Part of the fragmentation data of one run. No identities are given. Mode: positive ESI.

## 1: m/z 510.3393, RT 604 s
510.341:100 508.010:36 507.318:27 501.548:7 500.594:9 500.349:7 499.350:22 481.266:15 474.817:14 474.293:18 465.289:28 459.286:17 452.355:6 440.876:17 425.283:11 373.220:17 306.900:22 226.951:12 158.965:22 144.076:22

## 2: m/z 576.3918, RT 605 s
573.860:85 573.488:94 572.302:67 572.007:46 552.349:100 551.674:96 506.835:42 424.893:54 372.890:67 356.915:25 306.904:65 226.955:37 179.061:12

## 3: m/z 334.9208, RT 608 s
333.190:85 316.227:100 298.156:81 295.047:85 279.197:64 200.939:13

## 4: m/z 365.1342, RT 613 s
365.134:100 347.069:3 320.389:10 317.290:23 294.876:21 293.876:19 274.818:18 274.317:21 250.935:7 250.866:20 243.096:22 164.085:18 90.977:26

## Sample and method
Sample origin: Homo sapiens
Mass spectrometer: maXis
Sample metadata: material: skin swab; clinical group: healthy; method: electrospray ionization (positive), C18 reverse phase, maXis Impact; extract: ethanol-water (1:1)
Study: 3D molecular analysis of skin surface -man -Woman. MS/MS Data
